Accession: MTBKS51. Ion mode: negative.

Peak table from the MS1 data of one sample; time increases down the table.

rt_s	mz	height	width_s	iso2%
359	616.033	7.1e0	4	-
359	210.903	6.1e0	4	-
360	556.075	4.5e1	5	-
360	496.102	3.9e1	5	-
360	991.200	2.8e1	3	-
360	1022.157	2.0e1	4	-
360	1008.165	1.9e1	6	-
360	518.083	3.1e1	4	-
360	955.241	2.7e1	4	-
360	118.996	8.1e0	4	-
361	430.118	1.8e1	4	-
361	115.922	1.8e1	14	-
361	173.872	1.2e1	11	-
361	179.888	9.6e0	4	-
361	573.028	2.2e1	3	-
361	487.125	1.9e1	9	-
361	530.028	1.4e1	4	-
361	625.002	1.3e1	4	-
361	476.638	1.1e1	5	-
361	594.030	1.0e1	5	-
361	342.115	1.0e1	3	-
361	574.049	8.3e0	3	-
361	1015.332	6.1e0	5	-
362	969.231	2.6e1	6	-
362	549.032	1.4e1	4	-
362	1011.177	1.2e1	5	-
362	101.935	7.0e0	6	-
362	529.031	3.7e1	6	-
362	548.031	2.4e1	4	-
362	736.123	1.2e1	8	-
362	100.935	1.1e1	7	-
362	992.227	6.1e0	5	-
363	371.122	2.6e1	7	-
363	449.068	1.3e1	6	-
363	593.030	2.0e1	5	-
363	117.933	1.4e1	5	-
363	133.019	1.0e1	7	-
363	118.936	6.1e0	3	-
364	521.333	3.0e1	5	-
364	341.113	2.5e1	4	-
364	367.106	1.7e1	7	-
364	462.095	1.1e1	4	-
364	778.255	4.9e0	6	-
364	1003.357	1.4e1	4	-
365	430.131	3.3e1	5	-
365	571.304	5.8e0	6	-
366	134.988	1.4e1	8	-
366	822.355	8.1e0	4	-
366	161.046	6.1e0	2	-
366	127.872	8.1e0	4	-
366	134.872	4.1e0	6	-
367	522.119	4.3e1	6	-
367	134.895	8.4e0	5	-
367	561.327	1.1e1	4	-
368	183.016	2.3e1	3	-
368	100.934	1.3e1	4	-
368	125.876	1.1e1	6	-
368	577.323	9.1e0	3	-
368	839.312	5.1e0	3	-
368	123.902	8.1e0	4	-
369	225.120	2.1e1	4	-
369	115.925	1.9e1	5	-
369	619.335	1.1e1	9	-
369	574.277	5.1e0	3	-
369	579.302	4.6e0	5	-
370	520.333	1.1e1	3	-
370	691.109	2.3e1	3	-
370	853.316	6.1e0	4	-
371	162.985	1.3e1	5	-
371	567.347	4.1e0	4	-
372	837.310	7.1e0	5	-
372	160.844	7.1e0	5	-
372	306.076	5.1e0	4	-
372	563.344	9.1e0	10	-
372	125.933	4.1e0	4	-
373	115.920	1.9e1	4	-
373	565.361	6.1e0	3	-
373	135.905	6.1e0	6	-
373	190.929	8.1e0	9	-
374	117.927	1.2e1	5	-
375	145.930	8.1e0	5	-
375	521.330	2.6e1	10	-
375	573.219	6.8e0	4	-
376	523.345	2.2e1	7	-
376	691.089	1.5e1	6	-
376	133.014	5.1e0	6	-
376	178.985	1.3e1	7	-
377	102.947	1.8e1	4	-
377	134.988	1.0e1	5	-
377	101.940	7.1e0	6	-
377	128.936	3.0e0	5	-
377	103.924	1.4e1	11	-
377	469.795	5.1e0	10	-
377	162.851	3.3e0	6	-
378	127.870	9.1e0	4	-
378	102.951	2.5e1	11	-
378	117.930	1.4e1	9	-
378	173.873	9.8e0	3	-
379	803.328	1.0e1	5	-
380	811.401	4.1e0	5	-
381	172.872	5.1e0	4	-
381	737.107	4.1e0	3	-
382	677.141	1.6e1	7	-
382	439.043	1.5e1	5	-
382	179.107	3.1e1	3	-
382	777.320	5.1e0	5	-
383	125.874	1.4e1	5	-
383	133.013	9.1e0	9	-
383	185.037	2.4e1	5	-
384	803.290	6.1e0	4	-
385	187.854	1.0e1	3	-
385	163.862	3.0e0	5	-
385	393.029	6.1e0	3	-
386	123.907	7.9e0	5	-
386	115.922	2.4e1	17	-
386	438.021	2.4e1	4	-
386	134.897	1.0e1	6	-
386	174.886	5.1e0	3	-
387	118.993	9.1e0	9	-
387	187.982	5.1e0	6	-
387	492.103	1.0e1	2	-
388	144.932	6.1e0	6	-
389	503.335	4.1e0	4	-
389	102.948	2.4e1	5	-
389	173.871	1.0e1	4	-
390	449.186	5.1e0	6	-
390	136.887	4.1e0	4	-
390	127.878	9.1e0	5	-
393	101.933	5.1e0	4	-
393	828.282	3.0e0	4	-
394	190.924	9.1e0	3	-
394	730.040	7.1e0	6	-
394	471.195	1.4e1	3	-
394	561.319	1.3e1	4	-
394	178.848	7.1e0	4	-
395	125.873	1.6e1	4	-
395	173.881	1.3e1	4	-
395	145.936	1.0e1	6	-
395	473.224	5.1e0	6	-
396	117.927	1.5e1	4	-
396	751.410	8.1e0	8	-
396	479.114	8.1e0	4	-
396	163.857	6.1e0	6	-
396	122.897	5.1e0	6	-
396	667.376	7.1e0	5	-
396	215.866	5.1e0	4	-
397	146.942	1.1e1	6	-
397	174.881	1.1e1	4	-
397	162.987	1.4e1	22	-
397	492.117	1.1e1	2	-
397	112.991	5.1e0	3	-
398	827.292	1.8e1	5	-
398	162.839	7.1e0	5	-
399	103.924	1.6e1	5	-
399	225.114	1.2e1	7	-
399	125.932	1.0e1	4	-
399	605.363	9.6e0	2	-
400	206.971	1.6e1	6	-
400	125.879	1.8e1	5	-
400	178.978	7.1e0	8	-
401	127.870	1.7e1	8	-
401	173.874	1.2e1	5	-
401	160.844	8.9e0	6	-
402	114.934	6.1e0	9	-
402	141.867	5.1e0	6	-
402	603.342	1.5e1	12	-
403	100.933	1.9e1	10	-
403	535.084	8.1e0	4	-
403	206.975	2.0e1	3	-
403	125.932	7.4e0	5	-
404	197.812	5.1e0	4	-
405	114.939	8.1e0	3	-
405	125.906	7.5e0	5	-
406	162.835	7.1e0	2	-
407	444.143	4.5e1	8	-
407	103.923	1.1e1	5	-
407	562.321	5.1e0	4	-
410	127.872	1.2e1	10	-
410	125.876	2.1e1	4	-
410	145.932	1.0e1	4	-
411	118.995	7.1e0	6	-
412	117.931	1.6e1	17	-
412	103.919	1.2e1	7	-
412	262.866	6.9e0	3	-
412	479.244	5.1e0	3	-
413	122.899	1.0e1	4	-
414	173.875	9.3e0	3	-
414	444.150	2.4e1	5	-
414	162.987	1.3e1	8	-
415	134.989	1.3e1	3	-
415	352.875	5.1e0	4	-
415	134.873	5.1e0	5	-
416	183.018	1.8e1	13	-
416	118.991	8.1e0	6	-
417	143.869	6.1e0	2	-
418	137.010	4.2e1	42	-
418	563.350	6.1e0	5	-
418	678.134	4.1e0	5	-
418	125.876	2.7e1	13	-
418	146.941	1.7e1	4	-
419	115.919	2.0e1	5	-
419	218.875	9.8e0	7	-
419	134.894	8.5e0	5	-
419	206.980	1.6e1	4	-
419	190.923	1.0e1	5	-
420	174.882	1.0e1	8	-
420	147.895	5.1e0	4	-
420	118.937	5.1e0	5	-
421	102.948	2.7e1	11	-
421	119.002	3.7e0	3	-
421	100.934	1.8e1	11	-
421	145.937	1.2e1	4	-
421	103.925	9.1e0	5	-
423	134.991	1.1e1	11	-
424	144.929	8.0e0	5	-
424	115.923	2.5e1	7	-
424	561.339	7.1e0	3	-
424	112.992	6.1e0	3	-
424	136.895	5.9e0	5	-
425	172.835	6.1e0	6	-
425	103.922	1.4e1	10	-
425	173.876	1.0e1	10	-
426	162.985	1.4e1	6	-
426	178.977	1.1e1	6	-
426	190.926	9.1e0	3	-
426	135.902	9.1e0	3	-
426	134.896	8.1e0	6	-
427	199.852	4.6e0	3	-
427	151.926	5.8e0	3	-
428	127.872	1.8e1	7	-
428	146.938	1.5e1	4	-
428	101.951	4.1e0	4	-
428	105.937	3.0e0	5	-
429	100.933	2.0e1	6	-
430	174.875	8.1e0	4	-
430	183.021	1.2e1	4	-
430	159.876	1.1e1	4	-
430	143.988	6.1e0	3	-
431	146.943	1.5e1	3	-
431	123.902	5.1e0	3	-
431	118.930	6.1e0	6	-
432	157.864	7.1e0	5	-
432	160.845	1.1e1	4	-
432	144.921	1.1e1	8	-
432	118.994	5.1e0	6	-
433	141.873	6.1e0	5	-
434	217.860	1.2e1	3	-
434	112.987	7.1e0	8	-
434	117.929	1.8e1	7	-
435	100.930	1.8e1	5	-
435	122.904	7.1e0	6	-
435	114.938	9.4e0	4	-
435	178.982	8.1e0	8	-
436	123.906	6.1e0	4	-
436	103.918	1.1e1	5	-
437	263.869	5.1e0	6	-
437	100.937	1.2e1	2	-
438	134.989	1.5e1	5	-
438	144.924	1.2e1	5	-
438	141.876	1.0e1	3	-
439	115.922	3.0e1	20	-
439	677.150	7.1e0	3	-
440	160.842	7.1e0	4	-
440	162.837	6.1e0	3	-
440	125.877	2.2e1	3	-
440	162.986	1.5e1	4	-
441	100.932	1.4e1	5	-
442	135.907	7.9e0	6	-
442	206.976	1.8e1	13	-
442	127.868	1.1e1	3	-
442	123.903	9.4e0	3	-
443	100.938	1.7e1	5	-
443	187.982	7.8e0	3	-
443	125.874	2.6e1	5	-
443	678.170	8.1e0	3	-
445	134.899	1.8e1	3	-
445	103.919	1.8e1	6	-
445	126.887	4.1e0	3	-
445	183.021	1.4e1	4	-
446	100.933	2.0e1	8	-
446	172.833	6.1e0	5	-
446	127.875	1.4e1	9	-
446	125.929	1.1e1	6	-
446	118.994	8.1e0	4	-
446	165.908	4.1e0	2	-
447	117.931	1.7e1	10	-
447	162.841	8.1e0	5	-
447	122.896	7.1e0	4	-
447	137.011	4.3e1	37	-
447	242.182	1.6e1	6	-
449	207.843	5.1e0	7	-
449	146.939	1.2e1	4	-
449	145.932	1.0e1	5	-
449	136.892	9.1e0	5	-
450	206.975	1.8e1	5	-
450	216.873	5.1e0	5	-
450	378.787	7.1e0	7	-
450	112.987	6.1e0	3	-
451	103.922	1.7e1	6	-
451	135.905	1.1e1	6	-
451	125.878	2.7e1	5	-
451	172.868	1.4e1	6	-
452	476.100	1.0e1	4	-
452	174.833	4.1e0	4	-
454	134.990	2.1e1	6	-
454	102.951	2.6e1	30	-
454	178.981	7.1e0	3	-
455	183.012	1.2e1	4	-
455	123.905	5.1e0	2	-
455	576.087	4.1e0	5	-
455	100.936	1.5e1	7	-
456	117.925	1.4e1	4	-
456	114.937	1.1e1	13	-
458	129.877	7.1e0	6	-
458	152.910	4.1e0	6	-
458	100.933	1.8e1	6	-
458	174.831	6.1e0	4	-
459	146.945	1.4e1	10	-
459	135.910	7.1e0	9	-
459	190.924	1.4e1	3	-
460	103.923	1.3e1	6	-
460	134.896	1.2e1	15	-
460	123.908	9.1e0	3	-
460	160.843	7.1e0	3	-
460	145.935	1.5e1	5	-
461	183.017	1.4e1	6	-
461	118.995	8.1e0	9	-
462	217.873	5.1e0	5	-
462	127.870	1.9e1	5	-
462	134.993	1.0e1	3	-
463	206.971	1.4e1	3	-
463	141.867	6.1e0	4	-
464	137.012	3.5e1	3	-
464	162.988	1.4e1	8	-
464	103.920	1.1e1	4	-
465	125.929	7.2e0	5	-
465	125.878	2.6e1	14	-
466	125.878	2.6e1	14	-
466	117.929	2.0e1	5	-
467	218.865	1.1e1	4	-
467	183.016	1.0e1	3	-
468	112.987	9.0e0	5	-
468	563.125	7.1e0	4	-
468	195.813	6.1e0	6	-
468	100.931	2.1e1	6	-
468	205.843	9.1e0	4	-
469	127.871	1.9e1	3	-
469	146.944	1.5e1	5	-
469	162.841	1.0e1	5	-
469	197.817	9.5e0	5	-
469	125.935	1.0e1	8	-
470	170.841	8.1e0	4	-
470	123.905	6.4e0	8	-
470	272.789	6.1e0	6	-
471	206.975	1.9e1	8	-
471	103.920	1.1e1	4	-
472	563.113	1.5e1	4	-
472	146.938	1.4e1	7	-
472	160.843	1.0e1	5	-
472	135.903	9.5e0	4	-
472	262.865	8.1e0	3	-
472	207.836	7.9e0	6	-
472	218.875	6.1e0	7	-
472	141.869	9.9e0	4	-
473	118.931	8.1e0	6	-
473	173.873	1.1e1	8	-
474	125.878	2.6e1	8	-
474	100.933	2.1e1	19	-
474	163.871	7.1e0	6	-
474	102.951	3.0e1	17	-
475	187.855	6.1e0	3	-
475	178.983	6.1e0	4	-
477	145.932	1.3e1	9	-
477	707.365	4.1e0	6	-
477	162.986	1.1e1	5	-
478	117.926	2.0e1	9	-
478	197.811	7.1e0	3	-
478	118.995	6.1e0	3	-
479	218.869	1.3e1	5	-
479	634.043	9.1e0	6	-
479	535.122	8.1e0	5	-
479	101.929	4.1e0	4	-
480	122.897	6.0e0	6	-
480	555.280	5.1e0	4	-
480	170.831	6.1e0	5	-
480	174.836	5.1e0	3	-
481	135.905	1.3e1	3	-
481	173.873	1.3e1	6	-
481	552.077	1.2e1	5	-
482	137.010	3.9e1	21	-
483	162.985	1.3e1	6	-
483	634.015	8.1e0	4	-
483	177.843	5.1e0	6	-
484	144.926	1.2e1	5	-
484	172.873	6.1e0	4	-
485	187.848	5.7e0	4	-
485	145.929	1.4e1	4	-
485	114.937	9.1e0	2	-
486	162.851	1.1e1	5	-
486	146.941	1.3e1	5	-
